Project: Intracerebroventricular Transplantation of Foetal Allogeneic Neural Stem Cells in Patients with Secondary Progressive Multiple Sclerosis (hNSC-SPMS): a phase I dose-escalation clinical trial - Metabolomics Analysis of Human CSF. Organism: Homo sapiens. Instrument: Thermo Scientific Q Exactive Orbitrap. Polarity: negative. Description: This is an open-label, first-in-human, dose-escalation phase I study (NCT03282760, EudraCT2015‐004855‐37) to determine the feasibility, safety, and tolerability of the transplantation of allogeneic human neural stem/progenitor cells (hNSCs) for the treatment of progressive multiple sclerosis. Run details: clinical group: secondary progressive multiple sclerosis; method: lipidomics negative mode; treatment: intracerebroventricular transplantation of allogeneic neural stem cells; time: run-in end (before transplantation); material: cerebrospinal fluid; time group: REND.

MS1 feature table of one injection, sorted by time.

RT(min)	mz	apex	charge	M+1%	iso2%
2.98	773.1152	4.5e4	-	-	-
2.98	286.1664	3.6e4	-	-	-
2.98	201.9356	3.4e4	-	-	-
2.98	143.1066	2.4e4	-	-	-
2.99	222.6843	6.2e4	-	-	-
2.99	283.7620	4.8e4	-	-	-
2.99	433.0674	4.5e4	-	-	-
2.99	221.1293	3.9e4	-	-	-
2.99	282.7644	3.5e4	-	-	-
2.99	193.0977	2.9e4	-	-	-
2.99	236.1402	2.6e4	-	-	-
2.99	179.0818	2.6e4	-	-	-
2.99	679.1262	2.3e4	-	-	-
3.00	152.0707	2.5e4	-	-	-
3.00	657.1194	8.4e4	-	-	-
3.00	806.1044	6.1e4	-	-	-
3.00	698.1653	4.4e4	-	-	-
3.00	416.0926	2.7e4	-	-	-
3.02	589.0699	9.7e4	-	-	-
3.02	232.9243	8.0e4	-	-	-
3.02	771.1160	7.6e4	-	-	-
3.02	519.8562	7.4e4	-	-	-
3.02	641.1069	6.7e4	-	-	-
3.02	479.0725	6.5e4	-	-	-
3.02	163.0606	6.3e4	-	-	-
3.02	772.1170	6.1e4	-	-	-
3.02	376.0429	5.9e4	-	-	-
3.02	358.0139	5.3e4	-	-	-
3.02	505.1064	4.4e4	-	-	-
3.02	1208.2484	4.2e4	-	-	-
3.02	444.1010	4.1e4	-	-	-
3.02	243.0533	3.3e4	-	-	-
3.02	896.4068	2.8e4	-	-	-
3.02	329.2883	2.7e4	-	-	-
3.03	539.0931	9.8e4	1	46	-
3.03	274.9720	9.7e4	-	-	-
3.03	165.2609	9.2e4	-	-	-
3.03	745.1902	9.1e4	-	-	-
3.03	389.0583	8.7e4	-	-	-
3.03	1148.2756	7.6e4	1	114	71
3.03	590.0704	7.2e4	1	57	-
3.03	305.9640	6.6e4	-	-	-
3.03	306.9613	6.2e4	-	-	-
3.03	710.1651	6.0e4	-	-	-
3.03	414.9976	5.9e4	-	-	-
3.03	725.1256	5.1e4	-	-	-
3.03	713.0562	5.0e4	-	-	-
3.03	699.1490	4.9e4	-	-	-
3.03	563.1301	4.9e4	-	-	-
3.03	681.1499	4.8e4	-	-	-
3.03	317.0186	4.7e4	-	-	-
3.03	520.8532	4.1e4	-	-	-
3.03	574.1090	3.9e4	-	-	-
3.03	159.9747	3.8e4	-	-	-
3.03	170.0815	2.6e4	-	-	-
3.04	453.0366	9.0e4	-	-	-
3.04	860.0918	6.3e4	-	-	-
3.04	1147.2754	6.1e4	-	-	-
3.04	168.0364	5.6e4	-	-	-
3.04	703.1440	4.8e4	-	-	-
3.04	389.0954	4.6e4	-	-	-
3.04	885.1133	4.3e4	-	-	-
3.04	704.1449	4.1e4	-	-	-
3.04	180.1023	3.0e4	-	-	-
3.05	403.0923	1.2e5	-	-	-
3.05	658.1407	6.7e4	1	65	-
3.05	210.0660	5.8e4	-	-	-
3.05	168.0401	5.2e4	-	-	-
3.05	495.0866	3.9e4	-	-	-
3.05	152.0049	3.5e4	-	-	-
3.05	825.1143	3.4e4	-	-	-
3.06	657.1407	9.1e4	-	-	-
3.06	584.0481	7.3e4	-	-	-
3.06	492.9957	5.7e4	-	-	-
3.06	757.1325	4.1e4	-	-	-
3.06	731.1188	2.8e4	-	-	-
3.06	755.1015	2.2e4	-	-	-
3.06	1344.2076	5.4e4	1	102	-
3.06	832.0842	5.0e4	1	85	-
3.06	753.1024	5.0e4	-	-	-
3.06	600.0607	4.0e4	-	-	-
3.06	1209.2442	3.8e4	-	-	-
3.06	179.0818	2.6e4	-	-	-
3.07	717.1054	5.5e4	1	55	-
3.07	248.1406	3.2e4	-	-	-
3.07	631.0786	3.1e4	-	-	-
3.07	353.3429	3.0e4	-	-	-
3.08	192.1138	2.1e4	-	-	-
3.09	297.2799	3.3e4	-	-	-
3.10	222.6837	4.3e4	-	-	-
3.10	460.0923	2.1e4	-	-	-
3.11	646.1316	2.9e4	-	-	-
3.11	271.2282	1.6e4	-	-	-
3.11	687.1143	7.7e4	-	-	-
3.11	715.1262	2.7e4	-	-	-
3.11	727.1086	2.1e4	-	-	-
3.11	375.2939	1.6e4	-	-	-
3.12	921.1326	1.7e4	-	-	-
3.12	234.1248	1.6e4	-	-	-
3.12	270.2156	1.6e4	-	-	-
